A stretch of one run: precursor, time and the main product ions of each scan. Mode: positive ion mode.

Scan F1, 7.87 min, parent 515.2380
Dominant [over 70%]	481.235 / 475.294 / 184.916 / 158.968 / 145.007 / 143.014 / 142.929
Major [30 to 70%]	449.194 / 397.792 / 240.978 / 208.107 / 172.114 / 116.053 / 115.019

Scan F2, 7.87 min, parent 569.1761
Dominant [over 70%]	567.365 / 226.953
Major [30 to 70%]	533.324 / 508.313 / 491.303 / 482.266 / 450.165 / 371.253 / 311.310 / 239.094 / 228.194 / 184.894 / 158.962 / 107.972

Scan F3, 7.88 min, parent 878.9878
Dominant [over 70%]	471.103
Major [30 to 70%]	473.099 / 172.115
Minor [10 to 30%]	538.401 / 537.398 / 486.427 / 474.101 / 472.108 / 470.080 / 388.840 / 365.129 / 174.110 / 158.965 / 116.050

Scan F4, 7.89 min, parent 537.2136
Dominant [over 70%]	387.243 / 371.171 / 369.205 / 304.131 / 288.148 / 284.276 / 270.314 / 223.962 / 221.070 / 218.177 / 204.078 / 199.089 / 158.954 / 149.088

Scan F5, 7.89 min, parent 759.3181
Dominant [over 70%]	648.444 / 647.450
Major [30 to 70%]	535.325 / 423.187
Minor [10 to 30%]	757.464 / 727.494 / 538.397 / 536.322 / 406.197 / 405.182 / 311.074 / 226.952 / 158.964 / 154.057

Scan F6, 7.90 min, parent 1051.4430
Dominant [over 70%]	537.388
Major [30 to 70%]	538.394
Minor [10 to 30%]	577.333 / 539.385 / 538.058 / 537.329 / 492.167 / 490.883 / 362.924 / 242.955
Trace [up to 10%]	508.132 / 448.257 / 352.206 / 254.074

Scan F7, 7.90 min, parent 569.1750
Dominant [over 70%]	567.353 / 363.269
Major [30 to 70%]	567.275 / 525.305 / 512.349 / 481.299 / 473.810 / 369.835 / 302.222 / 282.949 / 221.135 / 207.071 / 170.972 / 158.964

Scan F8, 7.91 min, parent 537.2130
Dominant [over 70%]	535.651 / 359.029 / 350.282 / 329.104 / 307.809 / 253.877 / 248.791 / 197.947 / 194.870 / 164.142 / 163.984 / 131.166 / 129.985 / 105.041

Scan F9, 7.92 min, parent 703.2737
Dominant [over 70%]	226.951
Major [30 to 70%]	665.904 / 642.917 / 608.637 / 591.396 / 479.267 / 371.183 / 336.226 / 311.253 / 188.940 / 184.888
Minor [10 to 30%]	475.961 / 329.053 / 158.964

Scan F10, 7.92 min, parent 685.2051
Dominant [over 70%]	620.870 / 226.948
Major [30 to 70%]	683.414 / 682.471 / 621.410 / 620.399 / 333.153 / 327.229 / 300.180 / 273.195 / 265.276 / 260.137 / 245.097 / 161.061

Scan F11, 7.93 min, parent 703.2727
Dominant [over 70%]	591.388
Major [30 to 70%]	675.736 / 633.421 / 592.389 / 479.262 / 367.154 / 270.954 / 158.958 / 139.895
Minor [10 to 30%]	701.503 / 392.885 / 367.130 / 226.952 / 213.203

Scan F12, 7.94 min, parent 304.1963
Dominant [over 70%]	212.240
Major [30 to 70%]	302.184 / 271.134 / 246.118 / 213.240
Minor [10 to 30%]	289.150 / 275.157 / 247.131
Trace [up to 10%]	300.016

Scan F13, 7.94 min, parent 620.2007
Dominant [over 70%]	617.446 / 576.687 / 283.130
Major [30 to 70%]	618.336 / 584.889 / 459.286 / 411.132 / 365.101 / 311.303 / 289.827 / 242.961 / 240.959 / 188.101 / 142.932

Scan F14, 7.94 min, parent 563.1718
Dominant [over 70%]	561.402 / 560.392
Major [30 to 70%]	561.603 / 532.359 / 528.729 / 495.317 / 451.220 / 443.329 / 393.228 / 253.263 / 193.008 / 184.894 / 179.068 / 153.088

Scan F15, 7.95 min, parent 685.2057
Dominant [over 70%]	683.455 / 329.242
Major [30 to 70%]	682.759 / 598.390 / 547.775 / 311.294 / 253.075 / 235.070 / 223.067 / 194.993 / 194.868 / 184.886 / 166.086 / 123.117

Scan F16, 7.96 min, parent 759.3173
Dominant [over 70%]	647.452 / 535.323
Major [30 to 70%]	648.450 / 536.326
Minor [10 to 30%]	649.460 / 537.323 / 423.196 / 405.187
Trace [up to 10%]	647.545 / 528.286 / 518.329 / 424.195 / 118.125 / 107.997

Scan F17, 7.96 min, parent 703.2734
Dominant [over 70%]	591.385 / 479.259
Major [30 to 70%]	700.958 / 699.980 / 688.802 / 619.401 / 533.261 / 529.270 / 480.232 / 371.116 / 367.147 / 329.248
Minor [10 to 30%]	592.387 / 158.968

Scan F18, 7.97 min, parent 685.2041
Dominant [over 70%]	636.955 / 621.394 / 620.402 / 598.431 / 516.654 / 459.313 / 329.268 / 329.243 / 318.221 / 313.298 / 291.097 / 257.073 / 182.064 / 140.075

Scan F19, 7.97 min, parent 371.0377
Dominant [over 70%]	369.436 / 368.420
Major [30 to 70%]	324.313 / 291.083 / 285.235
Minor [10 to 30%]	329.236 / 283.255 / 204.210
Trace [up to 10%]	337.708

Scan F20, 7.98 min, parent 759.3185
Dominant [over 70%]	647.448
Major [30 to 70%]	648.451 / 535.321
Minor [10 to 30%]	756.513 / 536.329 / 517.318 / 423.202 / 405.189
Trace [up to 10%]	649.454 / 499.451 / 426.830 / 424.204 / 375.018 / 311.070

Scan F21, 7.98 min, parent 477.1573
Dominant [over 70%]	365.198 / 153.057
Major [30 to 70%]	475.311 / 306.181 / 267.047 / 247.103 / 173.121 / 172.138 / 172.114 / 165.057 / 137.008 / 135.121 / 135.084 / 134.128

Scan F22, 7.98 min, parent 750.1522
Dominant [over 70%]	709.380
Major [30 to 70%]	711.380 / 710.385
Minor [10 to 30%]	712.384 / 694.361 / 693.342
Trace [up to 10%]	696.358 / 696.320 / 695.343 / 653.314 / 631.427 / 505.189 / 463.237 / 331.151

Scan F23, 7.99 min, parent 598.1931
Dominant [over 70%]	595.383
Major [30 to 70%]	596.405 / 509.302 / 505.353 / 471.342 / 469.262 / 435.238 / 429.164 / 349.208 / 329.233 / 283.272 / 139.078 / 131.144 / 117.091

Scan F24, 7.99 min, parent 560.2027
Dominant [over 70%]	557.422 / 500.369 / 388.246 / 197.082
Major [30 to 70%]	552.608 / 514.363 / 448.257 / 282.278 / 252.112 / 237.132 / 236.138 / 226.958 / 180.136 / 135.092

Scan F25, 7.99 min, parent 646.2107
Dominant [over 70%]	642.925 / 121.014
Major [30 to 70%]	643.567 / 586.415 / 414.274 / 359.231 / 311.286 / 280.152 / 262.138 / 223.115 / 207.047 / 154.100 / 139.012 / 104.984

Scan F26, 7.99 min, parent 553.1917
Dominant [over 70%]	551.363 / 550.632
Major [30 to 70%]	551.624 / 520.825 / 482.259 / 427.278 / 423.221 / 332.236 / 213.038
Minor [10 to 30%]	542.813 / 530.856 / 514.305 / 347.774 / 298.350

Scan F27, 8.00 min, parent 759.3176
Dominant [over 70%]	647.447
Major [30 to 70%]	648.458 / 535.324
Minor [10 to 30%]	757.517 / 757.475 / 649.467 / 536.330 / 424.193 / 423.196 / 405.192 / 226.944
Trace [up to 10%]	535.396 / 406.186 / 181.051

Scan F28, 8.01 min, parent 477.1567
Dominant [over 70%]	153.055
Major [30 to 70%]	365.195 / 253.066
Minor [10 to 30%]	475.406 / 475.275 / 305.184 / 289.012 / 204.096 / 193.048 / 177.957 / 171.067 / 154.059 / 135.041 / 134.915

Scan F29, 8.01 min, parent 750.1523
Dominant [over 70%]	709.378
Major [30 to 70%]	711.378 / 710.382
Minor [10 to 30%]	712.373 / 695.343 / 694.357 / 693.349
Trace [up to 10%]	747.548 / 696.357 / 653.322 / 505.181 / 491.202 / 401.190 / 181.047

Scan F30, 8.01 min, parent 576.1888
Dominant [over 70%]	573.374
Major [30 to 70%]	573.405 / 560.425 / 536.246 / 535.249 / 460.255 / 429.291 / 331.891 / 218.922 / 184.890 / 162.213 / 161.130 / 134.116 / 122.095

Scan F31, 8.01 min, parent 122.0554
Dominant [over 70%]	107.073
Major [30 to 70%]	120.084 / 108.076 / 106.066

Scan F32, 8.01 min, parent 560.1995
Dominant [over 70%]	501.376
Major [30 to 70%]	500.366 / 388.248 / 375.195 / 306.177 / 281.295 / 276.116 / 254.141 / 236.125 / 236.085 / 207.050 / 180.133 / 164.116 / 142.944

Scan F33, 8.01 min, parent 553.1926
Dominant [over 70%]	551.621 / 550.626
Major [30 to 70%]	551.403 / 551.049 / 545.965 / 443.297 / 405.178 / 313.182 / 298.341 / 296.332 / 190.127 / 184.884 / 136.110 / 133.083

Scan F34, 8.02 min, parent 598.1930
Dominant [over 70%]	596.382 / 569.299 / 532.861 / 512.378 / 439.225 / 412.211 / 402.267 / 375.199 / 352.880 / 313.340 / 286.897 / 211.848 / 161.032 / 158.967

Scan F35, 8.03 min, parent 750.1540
Dominant [over 70%]	709.377
Major [30 to 70%]	711.378 / 710.385
Minor [10 to 30%]	712.379 / 695.348 / 694.347 / 693.351
Trace [up to 10%]	696.354 / 655.305 / 653.314 / 489.197 / 333.075 / 331.140 / 317.061

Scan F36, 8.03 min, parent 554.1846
Dominant [over 70%]	551.623
Major [30 to 70%]	552.393 / 551.352 / 487.447 / 471.341 / 450.918 / 389.206 / 371.150 / 348.988 / 296.157 / 269.897 / 243.127 / 177.119 / 121.096

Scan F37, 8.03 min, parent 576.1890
Dominant [over 70%]	573.527 / 573.428 / 562.561 / 503.421 / 429.275 / 414.793 / 301.210 / 226.134 / 186.951 / 186.892 / 184.886 / 180.938 / 133.092 / 122.097

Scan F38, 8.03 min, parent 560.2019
Dominant [over 70%]	500.377
Major [30 to 70%]	558.431 / 558.363 / 282.308 / 254.143 / 218.925 / 216.098 / 209.782 / 209.119 / 208.145 / 149.028 / 135.001 / 133.067 / 95.874

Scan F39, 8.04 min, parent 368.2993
Dominant [over 70%]	337.122 / 282.291 / 264.027 / 261.080 / 185.902 / 184.893
Major [30 to 70%]	324.321 / 267.981 / 158.957

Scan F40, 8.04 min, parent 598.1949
Dominant [over 70%]	595.381 / 593.280 / 582.048 / 554.365 / 419.390 / 368.345 / 311.279 / 310.815 / 239.085 / 226.942 / 200.865 / 184.892 / 175.958 / 158.960

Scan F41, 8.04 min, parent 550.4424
Dominant [over 70%]	548.820 / 548.405 / 513.374 / 510.533 / 500.420 / 429.292 / 427.310 / 298.354 / 277.185 / 225.081 / 221.806 / 206.992 / 129.993 / 107.962

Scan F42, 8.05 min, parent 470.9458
Dominant [over 70%]	172.114
Major [30 to 70%]	116.055
Minor [10 to 30%]	469.351 / 368.352 / 262.848 / 243.105 / 209.145 / 208.073 / 191.835 / 184.889 / 173.120 / 164.015 / 139.153 / 117.055

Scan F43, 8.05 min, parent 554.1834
Dominant [over 70%]	552.378 / 551.642 / 391.279 / 298.349
Major [30 to 70%]	551.401 / 551.346 / 545.472 / 479.164 / 422.236 / 263.193 / 174.120 / 147.926 / 117.087 / 116.068

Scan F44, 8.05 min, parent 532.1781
Dominant [over 70%]	530.434 / 530.372 / 529.425 / 529.381
Major [30 to 70%]	334.143 / 332.061 / 320.146 / 284.858 / 284.267 / 177.108 / 170.089 / 143.018 / 133.989 / 95.088

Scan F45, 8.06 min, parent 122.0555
Dominant [over 70%]	106.064
Major [30 to 70%]	108.073 / 107.072 / 104.048

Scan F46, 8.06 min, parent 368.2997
Dominant [over 70%]	324.330
Major [30 to 70%]	332.199 / 228.164 / 191.009
Minor [10 to 30%]	366.224 / 366.178 / 326.949 / 309.133 / 200.991 / 184.891 / 162.997 / 157.063 / 142.070
Trace [up to 10%]	175.046

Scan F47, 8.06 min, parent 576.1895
Dominant [over 70%]	522.482 / 496.407 / 385.191 / 332.076 / 300.223 / 279.210 / 205.084 / 200.864 / 175.048 / 158.963 / 144.081 / 131.084 / 128.946 / 122.095

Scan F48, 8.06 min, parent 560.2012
Dominant [over 70%]	558.388 / 399.262 / 170.941
Major [30 to 70%]	557.479 / 518.854 / 516.766 / 500.366 / 446.255 / 357.141 / 251.051 / 236.932 / 218.860 / 202.861 / 164.003

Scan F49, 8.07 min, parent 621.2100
Dominant [over 70%]	619.444 / 311.293 / 271.122 / 230.947 / 158.959
Major [30 to 70%]	619.387 / 555.357 / 507.367 / 442.747 / 355.203 / 326.183 / 243.940 / 220.175 / 173.076

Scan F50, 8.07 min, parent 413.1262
Dominant [over 70%]	241.082
Major [30 to 70%]	411.319 / 353.202 / 338.113 / 326.137 / 302.130 / 301.142 / 283.091 / 256.138 / 246.234 / 214.088 / 201.028 / 189.012 / 130.108

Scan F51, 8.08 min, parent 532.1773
Dominant [over 70%]	495.296
Major [30 to 70%]	529.410
Minor [10 to 30%]	488.344 / 461.242 / 424.804 / 417.261 / 393.197 / 377.218 / 361.190 / 329.244 / 253.999 / 191.001 / 123.120 / 104.999

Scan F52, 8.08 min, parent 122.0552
Dominant [over 70%]	107.075 / 106.067
Minor [10 to 30%]	120.082 / 108.079 / 99.856
Trace [up to 10%]	109.917

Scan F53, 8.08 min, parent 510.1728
Dominant [over 70%]	507.340 / 415.089 / 413.264 / 107.073
Major [30 to 70%]	464.136 / 442.212 / 437.233 / 382.225 / 184.889 / 171.061 / 142.058 / 122.096 / 122.051 / 107.968

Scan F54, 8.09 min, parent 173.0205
Dominant [over 70%]	160.099
Major [30 to 70%]	168.078 / 159.105 / 158.095 / 157.091 / 156.182 / 156.082 / 146.083 / 145.077 / 142.065 / 106.906 / 104.935
Minor [10 to 30%]	154.055

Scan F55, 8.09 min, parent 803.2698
Dominant [over 70%]	413.265
Minor [10 to 30%]	414.269 / 301.140
Trace [up to 10%]	431.279 / 423.071 / 416.274 / 415.278 / 303.167 / 302.146 / 226.952 / 190.016 / 189.018 / 171.004 / 158.960

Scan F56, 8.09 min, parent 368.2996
Dominant [over 70%]	324.326 / 268.258 / 197.167 / 142.162
Major [30 to 70%]	358.319 / 212.051 / 184.878
Trace [up to 10%]	186.112

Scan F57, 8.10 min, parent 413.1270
Dominant [over 70%]	301.138 / 189.018
Major [30 to 70%]	327.130 / 326.139 / 302.150 / 254.955 / 242.090 / 241.085 / 171.009 / 137.001 / 135.081 / 130.961 / 120.996 / 98.956

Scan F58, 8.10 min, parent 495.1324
Dominant [over 70%]	493.229 / 443.917 / 394.469 / 381.840 / 375.727 / 348.929 / 336.998 / 310.900 / 289.096 / 270.319 / 252.801 / 250.957 / 242.845 / 101.883

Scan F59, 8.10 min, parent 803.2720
Dominant [over 70%]	413.266
Major [30 to 70%]	414.270
Minor [10 to 30%]	301.139
Trace [up to 10%]	801.593 / 431.260 / 415.272 / 412.984 / 302.142 / 227.759 / 190.023 / 189.016 / 158.968 / 132.998 / 130.936

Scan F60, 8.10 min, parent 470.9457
Dominant [over 70%]	172.115
Major [30 to 70%]	361.190 / 116.052
Minor [10 to 30%]	469.382 / 360.216 / 306.128 / 305.130 / 286.034 / 265.958 / 249.131 / 249.068 / 173.115 / 147.114 / 141.837

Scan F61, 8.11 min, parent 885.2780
Dominant [over 70%]	495.298
Major [30 to 70%]	496.303 / 413.262
Minor [10 to 30%]	414.271
Trace [up to 10%]	646.392 / 498.323 / 497.306 / 474.104 / 473.101 / 413.493 / 339.267 / 301.143 / 173.129 / 145.067

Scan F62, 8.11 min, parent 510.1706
Dominant [over 70%]	381.805 / 306.170 / 172.118
Major [30 to 70%]	508.328 / 407.244 / 354.801 / 334.915 / 186.087 / 174.107 / 160.991 / 151.972 / 135.091 / 122.098 / 116.052

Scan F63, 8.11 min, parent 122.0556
Dominant [over 70%]	107.071 / 106.067
Major [30 to 70%]	120.084 / 108.087

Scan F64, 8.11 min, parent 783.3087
Dominant [over 70%]	413.265 / 393.300
Major [30 to 70%]	781.543 / 748.971 / 629.062 / 414.271 / 394.322 / 392.297 / 391.277 / 352.840 / 301.146 / 189.015 / 171.006 / 122.099

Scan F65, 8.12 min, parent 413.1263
Dominant [over 70%]	326.140 / 241.082
Major [30 to 70%]	411.342 / 411.317 / 302.092 / 301.147 / 282.110 / 278.020 / 243.006 / 189.015 / 184.035 / 161.937 / 137.011 / 122.998

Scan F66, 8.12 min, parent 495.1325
Dominant [over 70%]	493.298 / 368.892 / 106.953
Major [30 to 70%]	492.328 / 397.245 / 335.035 / 322.878 / 317.788 / 249.238 / 209.102 / 199.027 / 193.066 / 189.979 / 156.142

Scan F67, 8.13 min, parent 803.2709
Dominant [over 70%]	413.266
Major [30 to 70%]	414.272
Minor [10 to 30%]	677.994 / 415.268 / 406.341 / 385.180 / 302.145 / 301.136 / 228.198 / 189.014 / 171.004 / 158.958 / 130.984 / 115.843

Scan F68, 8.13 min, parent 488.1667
Dominant [over 70%]	486.301 / 485.389 / 477.836 / 450.757 / 417.261 / 298.828 / 249.068 / 234.056
Major [30 to 70%]	486.385 / 485.339 / 485.288 / 413.279 / 361.199 / 213.954

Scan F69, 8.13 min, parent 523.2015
Dominant [over 70%]	489.334 / 359.971 / 218.125 / 184.894 / 173.071
Major [30 to 70%]	469.671 / 385.180 / 339.139 / 283.265 / 282.057 / 270.309 / 239.232 / 193.083 / 105.953

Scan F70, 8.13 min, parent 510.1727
Dominant [over 70%]	413.258
Major [30 to 70%]	501.882 / 467.370 / 443.192 / 385.155 / 383.767 / 371.161 / 342.280 / 184.891 / 176.939 / 172.122 / 147.001 / 122.097 / 112.051

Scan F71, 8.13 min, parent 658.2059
Dominant [over 70%]	598.400 / 486.282 / 274.145 / 247.146
Major [30 to 70%]	599.445 / 599.408 / 546.282 / 487.287 / 479.949 / 465.329 / 404.197 / 284.814 / 230.120 / 229.130

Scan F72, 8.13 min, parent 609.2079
Dominant [over 70%]	606.433 / 577.410 / 571.857 / 550.995 / 283.255 / 188.063 / 184.891 / 168.949
Major [30 to 70%]	606.500 / 605.550 / 582.918 / 441.240 / 284.258 / 223.073

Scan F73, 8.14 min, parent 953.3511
Dominant [over 70%]	887.662 / 833.533 / 565.435 / 563.218 / 432.940 / 427.829 / 356.148 / 303.848 / 226.953 / 196.143 / 122.945 / 107.052
Major [30 to 70%]	243.941 / 217.105

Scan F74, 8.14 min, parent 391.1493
Dominant [over 70%]	149.023
Major [30 to 70%]	296.332 / 251.042 / 174.125
Minor [10 to 30%]	389.206 / 281.172 / 279.162 / 260.999 / 245.158 / 184.889 / 156.986 / 150.025 / 122.099 / 121.120

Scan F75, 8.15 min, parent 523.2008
Dominant [over 70%]	488.311 / 385.144 / 355.195 / 303.144 / 291.922 / 270.318 / 184.896 / 132.902
Major [30 to 70%]	366.910 / 321.110 / 298.274 / 218.081 / 145.960 / 130.161

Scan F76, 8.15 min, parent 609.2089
Dominant [over 70%]	606.391 / 565.307 / 283.272 / 283.251 / 281.049
Major [30 to 70%]	607.417 / 500.326 / 442.262 / 425.182 / 396.230 / 359.152 / 324.959 / 282.278 / 142.067

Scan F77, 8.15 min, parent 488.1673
Dominant [over 70%]	129.983
Major [30 to 70%]	486.345 / 485.375 / 472.470 / 380.289 / 245.020 / 244.896 / 203.133 / 188.082 / 184.883 / 144.041 / 139.035 / 133.072 / 120.049

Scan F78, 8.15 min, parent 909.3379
Dominant [over 70%]	906.582 / 760.590 / 523.377 / 430.923 / 420.871 / 323.117 / 226.950 / 158.962
Major [30 to 70%]	750.545 / 401.951 / 363.935 / 346.779 / 265.958 / 227.122

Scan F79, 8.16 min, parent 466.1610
Dominant [over 70%]	464.312 / 423.329 / 393.205 / 380.161 / 303.140 / 286.159 / 226.954 / 184.890 / 172.114
Major [30 to 70%]	463.394 / 437.237 / 420.459 / 329.232 / 129.986

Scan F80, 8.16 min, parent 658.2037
Dominant [over 70%]	292.152
Major [30 to 70%]	656.482 / 598.441 / 586.590 / 499.365 / 422.845 / 321.859 / 297.288 / 265.138 / 253.875 / 229.139 / 229.115 / 228.152 / 159.113

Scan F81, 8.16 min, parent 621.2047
Dominant [over 70%]	619.443
Major [30 to 70%]	619.404 / 619.118 / 562.349 / 455.349 / 391.959 / 352.906 / 272.123 / 271.129 / 244.858 / 226.960 / 141.099
Minor [10 to 30%]	429.299 / 265.974

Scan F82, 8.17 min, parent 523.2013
Dominant [over 70%]	481.287
Major [30 to 70%]	499.313 / 482.279 / 369.206 / 339.183 / 184.892
Minor [10 to 30%]	510.111 / 446.874 / 411.493 / 248.058 / 220.138 / 201.127 / 186.881 / 185.884

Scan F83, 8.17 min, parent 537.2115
Dominant [over 70%]	371.159 / 369.209
Major [30 to 70%]	516.333 / 287.137 / 279.822 / 265.965 / 225.061 / 199.097 / 178.986 / 171.079 / 158.988 / 145.058 / 145.017 / 129.993

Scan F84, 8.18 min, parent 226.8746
Dominant [over 70%]	116.974
Major [30 to 70%]	225.097 / 212.135 / 204.982 / 197.109 / 193.080 / 183.083 / 182.088 / 168.070 / 153.071 / 148.960 / 130.063 / 126.959 / 115.050

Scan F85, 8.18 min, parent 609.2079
Dominant [over 70%]	442.263 / 441.227 / 283.268
Major [30 to 70%]	606.386 / 605.444 / 576.869 / 536.838 / 481.739 / 443.297 / 306.979 / 281.059 / 243.211 / 238.104 / 201.110

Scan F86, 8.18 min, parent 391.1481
Dominant [over 70%]	149.025
Major [30 to 70%]	184.892 / 150.032
Minor [10 to 30%]	389.241 / 388.413 / 185.068 / 158.960 / 158.055
Trace [up to 10%]	114.887

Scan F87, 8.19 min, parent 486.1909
Dominant [over 70%]	374.230
Major [30 to 70%]	375.232 / 262.107
Minor [10 to 30%]	484.236 / 483.357 / 462.252 / 377.180 / 300.317 / 242.070 / 237.975 / 236.076 / 222.002 / 212.022 / 122.095

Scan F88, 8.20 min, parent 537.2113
Dominant [over 70%]	245.164 / 226.949 / 204.196 / 200.231 / 156.073
Major [30 to 70%]	534.825 / 388.331 / 298.337 / 268.816 / 243.208 / 236.042 / 198.988 / 148.111 / 146.086

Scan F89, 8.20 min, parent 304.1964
Dominant [over 70%]	212.238
Major [30 to 70%]	275.309 / 275.158 / 265.177 / 198.091

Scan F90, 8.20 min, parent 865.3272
Dominant [over 70%]	862.630 / 836.116 / 589.429 / 459.795 / 378.267 / 371.168 / 320.875 / 226.948 / 186.090 / 172.127 / 171.066 / 158.964 / 148.019 / 131.089

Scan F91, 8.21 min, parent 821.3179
Dominant [over 70%]	819.504 / 813.027 / 782.671 / 702.065 / 598.850 / 562.770 / 385.173 / 358.907 / 317.146 / 312.879 / 309.246 / 272.947 / 226.949 / 158.958

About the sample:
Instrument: maXis
Study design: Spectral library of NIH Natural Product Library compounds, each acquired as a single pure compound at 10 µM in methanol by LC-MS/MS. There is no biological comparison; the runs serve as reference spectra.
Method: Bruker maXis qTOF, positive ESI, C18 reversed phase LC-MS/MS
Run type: standard
Material: natural product library compound MLS001140705
Dataset: NIH Natural Products Library
